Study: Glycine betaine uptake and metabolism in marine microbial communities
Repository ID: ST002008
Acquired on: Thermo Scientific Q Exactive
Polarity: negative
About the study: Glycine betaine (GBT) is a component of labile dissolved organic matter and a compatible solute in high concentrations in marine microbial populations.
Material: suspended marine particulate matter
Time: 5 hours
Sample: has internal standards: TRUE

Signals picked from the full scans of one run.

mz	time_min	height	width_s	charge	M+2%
138.9095	0.32	2.0e5	49	-	-
252.1006	0.34	1.5e5	8	-	-
61.0360	0.36	2.7e5	9	-	-
61.1145	0.37	6.3e5	22	-	-
60.8696	0.37	5.9e5	4	-	-
118.9317	0.37	1.4e5	12	-	-
127.0503	0.39	1.3e5	11	-	-
124.0506	0.41	7.5e5	4	-	-
157.0150	0.41	6.4e5	114	-	-
100.0393	0.41	5.2e5	40	-	-
69.0082	0.41	2.7e5	13	-	-
125.0346	0.41	1.7e5	8	-	-
61.0047	0.42	2.1e5	20	-	-
281.2490	0.42	1.1e5	15	-	-
154.0866	0.42	1.1e5	7	-	-
60.9818	0.44	4.3e5	10	-	-
256.8466	0.44	1.3e5	10	-	-
195.9053	0.45	1.2e5	13	-	-
147.0668	0.48	5.2e5	9	-	-
228.9318	0.48	1.5e5	11	-	-
325.1847	0.48	1.2e5	18	-	-
228.1176	0.50	2.3e5	8	-	-
74.0235	0.50	2.1e5	18	-	-
89.0232	0.50	8.3e4	7	-	-
61.0166	0.55	7.7e5	5	-	-
60.9792	0.56	2.0e5	31	-	-
90.9702	0.56	9.6e4	27	-	-
227.2015	0.58	1.5e5	39	-	-
61.0273	0.60	3.0e5	30	-	-
228.1130	0.60	2.3e5	10	-	-
311.1691	0.60	1.3e5	22	-	-
213.0885	0.61	4.4e5	6	-	-
202.0731	0.61	3.6e5	11	-	-
161.0825	0.61	3.2e5	5	-	-
210.0782	0.61	2.8e5	12	-	-
184.0621	0.61	2.8e5	5	-	-
107.0370	0.61	1.8e5	23	-	-
244.8748	0.61	1.4e5	37	-	-
92.0494	0.63	2.0e5	58	-	-
102.0550	0.63	1.2e5	9	-	-
125.0345	0.67	1.2e5	11	-	-
72.9919	0.67	1.2e5	6	-	-
194.9054	0.69	6.4e5	56	-	-
60.9569	0.69	2.8e5	6	-	-
178.9023	0.69	2.4e5	47	-	-
92.0242	0.72	5.9e5	6	-	-
65.9973	0.72	2.6e5	11	-	-
61.0018	0.75	4.9e5	4	-	-
214.0812	0.75	1.4e5	7	-	-
94.0286	0.75	8.1e4	8	-	-
157.0117	0.77	1.2e5	9	-	-
60.8696	0.79	5.8e5	16	-	-
61.0269	0.79	3.4e5	45	-	-
228.1041	0.79	2.0e5	9	-	-
95.9790	0.79	1.3e5	9	-	-
60.9784	0.80	2.9e5	9	-	-
61.0359	0.82	3.5e5	77	-	-
325.1846	0.82	1.5e5	8	-	-
61.0050	0.85	2.3e5	11	-	-
195.9053	0.90	9.0e4	6	-	-
228.1003	0.91	1.8e5	12	-	-
154.0867	0.91	1.5e5	12	-	-
110.0348	0.93	5.0e5	7	-	-
61.0173	0.93	5.0e5	10	-	-
129.0911	0.93	1.5e5	21	-	-
210.0591	0.94	4.1e5	25	-	-
190.0729	0.96	2.6e5	6	-	-
161.0825	0.96	2.4e5	8	-	-
160.0621	0.96	2.3e5	8	-	-
141.0005	0.96	1.7e5	16	-	-
117.0911	0.96	1.0e5	9	-	-
115.0025	0.96	9.9e4	8	-	-
90.9702	0.97	1.5e5	8	-	-
101.0233	0.97	8.8e4	7	-	-
146.0237	0.97	8.6e4	8	-	-
144.0558	1.01	5.4e5	8	-	-
175.0620	1.01	5.4e5	8	-	-
162.0665	1.01	5.3e5	11	-	-
90.0086	1.01	5.2e5	14	-	-
198.0781	1.01	4.7e5	14	-	-
210.0782	1.01	4.6e5	7	-	-
202.0731	1.01	3.9e5	8	-	-
162.0778	1.01	3.4e5	18	-	-
183.0672	1.01	3.2e5	7	-	-
196.0623	1.01	2.3e5	13	-	-
284.2680	1.04	3.2e5	63	-	-
146.9651	1.04	1.3e5	15	-	-
137.9396	1.05	1.6e5	51	-	-
60.8696	1.07	4.6e5	9	-	-
154.0865	1.07	1.3e5	12	-	-
61.0046	1.08	2.1e5	12	-	-
111.0553	1.12	6.6e5	4	-	-
138.0663	1.12	6.3e5	8	-	-
81.0446	1.12	6.3e5	7	-	-
122.0349	1.12	6.2e5	5	-	-
110.0348	1.12	6.1e5	6	-	-
99.0189	1.12	5.6e5	6	-	-
65.9972	1.12	5.2e5	12	-	-
124.0506	1.12	5.2e5	9	-	-
146.0715	1.12	4.9e5	8	-	-
177.0775	1.12	4.9e5	18	-	-
144.0558	1.12	4.7e5	12	-	-
108.0556	1.12	4.6e5	7	-	-
172.0621	1.12	4.5e5	8	-	-
108.0192	1.12	3.8e5	7	-	-
134.0714	1.12	3.8e5	7	-	-
96.0556	1.12	3.8e5	10	-	-
97.0396	1.12	3.3e5	8	-	-
216.0889	1.12	2.8e5	6	-	-
116.0243	1.12	2.7e5	8	-	-
200.0937	1.12	2.5e5	9	-	-
121.0397	1.12	2.3e5	13	-	-
133.0397	1.12	1.8e5	6	-	-
125.0346	1.12	1.7e5	6	-	-
201.0779	1.12	1.7e5	8	-	-
325.1843	1.12	1.3e5	10	-	-
100.0029	1.12	1.2e5	22	-	-
230.1045	1.12	1.2e5	6	-	-
96.0080	1.16	1.7e5	33	-	-
336.3279	1.16	1.7e5	19	-	-
187.0621	1.18	2.5e5	8	-	-
161.0461	1.18	2.5e5	26	-	-
160.0508	1.18	2.3e5	14	-	-
239.1052	1.18	2.3e5	6	-	-
249.9703	1.21	3.0e5	52	-	-
114.0186	1.21	1.9e5	16	-	-
239.1400	1.21	1.5e5	10	-	-
111.0188	1.21	1.3e5	11	-	-
61.0368	1.23	1.5e5	8	-	-
95.9790	1.23	1.4e5	16	-	-
146.0240	1.23	9.3e4	8	-	-
227.2015	1.24	1.5e5	15	-	-
123.9010	1.26	1.0e5	8	-	-
205.1594	1.27	2.8e5	18	-	-
96.9589	1.27	2.1e5	15	-	-
281.2487	1.27	9.7e4	9	-	-
88.0028	1.27	8.7e4	7	-	-
65.9972	1.32	1.9e5	12	-	-
60.8696	1.34	6.0e5	16	-	-
228.0859	1.34	2.0e5	9	-	-
61.0086	1.35	1.7e5	6	-	-
172.0622	1.37	7.5e5	4	-	-
148.0507	1.37	6.9e5	5	-	-
123.0553	1.37	6.2e5	9	-	-
90.0086	1.37	5.7e5	7	-	-
175.0619	1.37	5.3e5	7	-	-
117.0184	1.37	1.5e5	20	-	-
146.9651	1.38	1.8e5	25	-	-
188.9389	1.40	2.1e5	53	-	-
228.0835	1.40	1.7e5	9	-	-
87.0188	1.40	1.2e5	20	-	-
95.9790	1.41	1.0e5	12	-	-
141.0006	1.43	1.2e5	5	-	-
60.9786	1.45	2.7e5	27	-	-
118.0400	1.46	4.0e5	4	-	-
154.0866	1.46	1.4e5	17	-	-
61.0051	1.48	1.4e5	8	-	-
122.9665	1.49	1.4e5	49	-	-
100.0030	1.49	1.2e5	12	-	-
128.0343	1.49	9.1e4	14	-	-
60.9733	1.52	1.8e5	9	-	-
61.0102	1.52	1.3e5	10	-	-
228.0782	1.54	1.7e5	23	-	-
281.2486	1.54	1.3e5	13	-	-
74.9927	1.56	1.2e5	8	-	-
61.0166	1.57	6.4e5	10	-	-
60.8696	1.57	6.1e5	20	-	-
61.0014	1.59	6.5e5	6	-	-
92.0495	1.59	1.2e5	9	-	-
118.0400	1.60	7.7e5	5	-	-
163.0618	1.60	7.0e5	8	-	-
186.0780	1.60	6.8e5	6	-	-
148.0508	1.60	6.3e5	5	-	-
133.0510	1.60	6.2e5	5	-	-
150.0664	1.60	6.2e5	6	-	-
134.0350	1.60	5.7e5	7	-	-
198.0781	1.60	4.7e5	10	-	-
162.0778	1.60	3.8e5	9	-	-
135.0667	1.60	3.8e5	5	-	-
213.0888	1.60	3.8e5	8	-	-
146.0715	1.60	3.6e5	12	-	-
210.0783	1.60	3.1e5	11	-	-
216.0888	1.60	2.8e5	5	-	-
185.0827	1.60	2.7e5	9	-	-
184.0623	1.60	2.6e5	14	-	-
133.0398	1.60	2.4e5	12	-	-
161.0825	1.60	2.1e5	12	-	-
165.0775	1.60	1.4e5	5	-	-
336.3277	1.60	1.2e5	14	-	-
112.9845	1.60	1.1e5	9	-	-
82.0286	1.62	7.6e5	7	-	-
123.0553	1.62	7.5e5	4	-	-
68.0130	1.62	7.3e5	8	-	-
131.0353	1.62	6.4e5	11	-	-
159.0668	1.62	6.3e5	11	-	-
157.0512	1.62	6.0e5	12	-	-
111.0553	1.62	5.8e5	6	-	-
147.0668	1.62	5.8e5	9	-	-
99.0189	1.62	4.5e5	12	-	-
162.0665	1.62	4.1e5	6	-	-
177.0775	1.62	3.9e5	11	-	-
175.0619	1.62	3.5e5	14	-	-
144.0559	1.62	3.5e5	12	-	-
173.0826	1.62	3.4e5	6	-	-
96.0556	1.62	3.3e5	12	-	-
138.0663	1.62	3.1e5	12	-	-
189.0776	1.62	3.0e5	14	-	-
114.0186	1.62	2.9e5	13	-	-
121.0397	1.62	2.6e5	14	-	-
134.0714	1.62	2.4e5	5	-	-
116.0244	1.62	2.4e5	6	-	-
190.0729	1.62	2.2e5	9	-	-
108.0556	1.62	2.1e5	12	-	-
137.0348	1.62	2.0e5	9	-	-
96.0080	1.62	1.9e5	14	-	-
119.0241	1.62	1.6e5	6	-	-
125.0346	1.62	1.4e5	5	-	-
203.0934	1.62	1.4e5	11	-	-
151.0617	1.62	1.3e5	14	-	-
228.0811	1.65	1.4e5	7	-	-
199.0736	1.65	1.2e5	9	-	-
111.0189	1.65	1.2e5	21	-	-
294.9036	1.67	1.3e5	9	-	-
95.9790	1.67	1.2e5	8	-	-
317.1399	1.68	3.8e5	8	-	-
96.9687	1.70	1.2e5	8	-	-
121.0509	1.71	7.1e5	6	-	-
158.0075	1.71	4.2e5	54	-	-
311.1691	1.71	3.0e5	7	-	-
325.1847	1.71	1.7e5	35	-	-
60.9797	1.75	5.1e5	6	-	-
149.0460	1.75	1.9e5	17	-	-
89.0134	1.75	1.8e5	8	-	-
202.0731	1.75	1.4e5	5	-	-
134.0715	1.76	1.4e5	8	-	-
200.0938	1.76	1.2e5	8	-	-
227.2016	1.78	1.7e5	20	-	-
241.1445	1.81	1.8e5	9	-	-
239.1400	1.81	1.5e5	27	-	-
228.0736	1.82	1.6e5	16	-	-
229.1444	1.84	2.0e5	14	-	-
162.9816	1.86	7.1e5	7	-	-
118.9915	1.86	3.3e5	7	-	-
65.9972	1.86	3.1e5	9	-	-
60.8696	1.87	7.4e5	23	-	-
115.0390	1.87	1.4e5	29	-	-
293.1762	1.89	6.5e5	9	1	-
215.1650	1.89	2.6e5	7	-	-
61.9982	1.89	1.9e5	8	-	-
201.1493	1.90	2.9e5	6	-	-
309.1711	1.90	1.2e5	7	-	-
123.9011	1.90	1.1e5	14	-	-
61.0269	1.92	3.2e5	58	-	-
187.1335	1.95	4.6e5	9	-	-
294.9039	1.95	1.1e5	10	-	-
185.1542	1.97	3.6e5	8	-	-
115.0026	1.97	1.2e5	17	-	-
124.0507	1.98	4.1e5	6	-	-
114.0186	1.98	3.0e5	25	-	-
65.9972	1.98	3.0e5	10	-	-
253.1448	2.00	4.2e5	8	-	-
118.9258	2.00	1.5e5	21	-	-
281.2486	2.00	9.5e4	24	-	-
141.0005	2.01	3.0e5	8	-	-
283.6295	2.01	1.5e5	9	-	-
283.6375	2.03	1.6e5	15	-	-
165.0187	2.04	2.7e5	20	-	-
228.0689	2.04	2.2e5	31	-	-
61.0059	2.04	2.0e5	10	-	-
146.9651	2.04	1.4e5	32	-	-
95.9790	2.04	1.1e5	16	-	-
96.9590	2.06	1.9e5	26	-	-
177.0915	2.09	2.5e5	8	-	-
74.0235	2.09	1.6e5	11	-	-
185.1177	2.09	1.5e5	5	-	-
165.0402	2.11	4.6e5	5	-	-
96.0080	2.11	1.2e5	8	-	-
159.1019	2.12	3.6e5	7	-	-
175.0619	2.14	2.6e5	8	-	-
162.0779	2.14	2.4e5	8	-	-
177.0776	2.14	2.3e5	19	-	-
144.0558	2.14	2.2e5	10	-	-
193.0502	2.14	2.2e5	44	-	-
187.0619	2.14	1.3e5	8	-	-
61.0270	2.15	3.2e5	36	-	-
112.9845	2.15	3.2e5	8	-	-
207.0119	2.15	2.1e5	5	-	-
135.0667	2.15	1.8e5	10	-	-
87.0077	2.15	1.1e5	15	-	-
146.0239	2.17	9.9e4	10	-	-
163.0617	2.19	6.1e5	11	-	-
171.0669	2.19	4.9e5	8	-	-
121.0509	2.19	4.8e5	12	-	-
157.0513	2.19	4.5e5	8	-	-
123.0666	2.19	2.6e5	9	-	-
189.0775	2.19	1.9e5	8	-	-
138.0187	2.19	1.8e5	16	-	-
119.0604	2.19	1.4e5	18	-	-
122.9665	2.19	1.4e5	5	-	-
161.0825	2.19	1.2e5	14	-	-
116.0243	2.19	1.1e5	8	-	-
100.0029	2.20	1.2e5	12	-	-
325.1845	2.20	1.1e5	8	-	-
187.1335	2.22	1.2e5	4	-	-
228.9317	2.23	2.1e5	81	-	-
87.0188	2.25	8.8e4	10	-	-
128.0344	2.25	8.8e4	7	-	-
199.0066	2.26	2.7e5	4	-	-
60.9802	2.28	2.0e5	6	-	-
168.1024	2.28	1.2e5	5	-	-
178.9024	2.28	1.1e5	12	-	-
145.0861	2.30	3.2e5	6	-	-
122.9665	2.30	1.4e5	22	-	-
336.3276	2.30	1.2e5	7	-	-
61.0360	2.31	3.0e5	27	-	-
180.0331	2.31	2.7e5	6	-	-
61.0099	2.31	1.8e5	5	-	-
117.0183	2.33	1.1e5	23	-	-
201.1492	2.36	2.9e5	5	-	-
179.0344	2.36	2.6e5	6	-	-
129.0548	2.36	1.8e5	14	-	-
239.1400	2.36	1.4e5	24	-	-
88.0029	2.37	1.4e5	14	-	-
96.0556	2.39	2.1e5	6	-	-
171.0115	2.39	1.4e5	4	-	-
311.1692	2.39	1.4e5	24	-	-
148.0507	2.40	4.5e5	12	-	-
125.0346	2.40	2.1e5	10	-	-
227.2016	2.40	1.4e5	38	-	-
137.9396	2.40	1.3e5	9	-	-
239.1062	2.40	9.1e4	10	-	-
60.9566	2.42	3.3e5	9	-	-
242.1763	2.42	1.8e5	7	-	-
60.8696	2.44	6.2e5	11	-	-
325.1862	2.44	2.0e5	7	-	-
149.0760	2.44	1.2e5	6	-	-
149.0599	2.45	2.8e5	6	-	-
171.1020	2.45	2.1e5	29	-	-
96.9589	2.45	1.3e5	6	-	-
115.0390	2.45	1.2e5	20	-	-
118.9258	2.45	9.2e4	8	-	-
61.0272	2.47	3.2e5	10	-	-
169.0660	2.47	3.1e5	6	-	-
112.9981	2.47	1.5e5	40	-	-
148.0697	2.47	9.7e4	5	-	-
136.0507	2.48	7.0e5	10	-	-
121.0509	2.48	6.9e5	9	-	-
123.0554	2.48	6.9e5	8	-	-
105.0447	2.48	6.7e5	7	-	-
133.0510	2.48	6.3e5	11	-	-
68.0130	2.48	6.1e5	8	-	-
124.0506	2.48	5.7e5	6	-	-
150.0665	2.48	5.1e5	11	-	-
118.0400	2.48	4.7e5	13	-	-
110.0348	2.48	3.7e5	7	-	-
97.0396	2.48	3.1e5	10	-	-
154.0866	2.48	2.2e5	11	-	-
228.0611	2.48	2.2e5	25	-	-
111.0189	2.48	2.1e5	18	-	-
170.0815	2.48	1.5e5	6	-	-
116.9334	2.50	3.7e5	25	-	-
60.8695	2.51	6.4e5	6	-	-
187.0972	2.51	1.2e5	10	-	-
187.1335	2.53	2.6e5	7	-	-
197.0612	2.53	1.8e5	8	-	-
125.0760	2.53	1.4e5	10	-	-
169.0079	2.56	3.7e5	6	-	-
60.9570	2.56	2.9e5	11	-	-
183.1023	2.56	1.3e5	6	-	-
237.1346	2.56	9.5e4	5	-	-
60.9785	2.61	2.0e5	32	-	-
135.0442	2.62	3.6e5	6	-	-
111.0553	2.64	2.9e5	12	-	-
173.0821	2.65	2.5e5	17	-	-
95.9791	2.65	1.1e5	8	-	-
143.0704	2.67	2.6e5	7	-	-
154.9978	2.67	1.0e5	11	-	-
93.0002	2.68	7.2e5	6	-	-
157.0862	2.68	2.5e5	8	-	-
325.1843	2.68	1.2e5	7	-	-
159.1019	2.70	5.7e5	6	-	-
61.0174	2.70	4.1e5	36	-	-
131.0353	2.70	3.6e5	11	-	-
201.1127	2.70	1.4e5	5	-	-
187.0972	2.70	1.2e5	7	-	-
128.0343	2.70	1.1e5	9	-	-
243.1603	2.71	3.5e5	4	-	-
129.0547	2.71	1.6e5	8	-	-
117.0546	2.71	1.1e5	6	-	-
87.0077	2.74	1.3e5	6	-	-
87.0189	2.74	1.1e5	27	-	-
117.0183	2.74	9.8e4	4	-	-
74.9927	2.76	1.8e5	37	-	-
61.0268	2.78	3.1e5	6	-	-
148.0508	2.81	5.0e5	5	-	-
60.9570	2.81	2.8e5	14	-	-
175.0619	2.81	2.3e5	12	-	-
177.0776	2.81	2.1e5	6	-	-
60.9781	2.81	2.0e5	20	-	-
96.0556	2.81	1.9e5	10	-	-
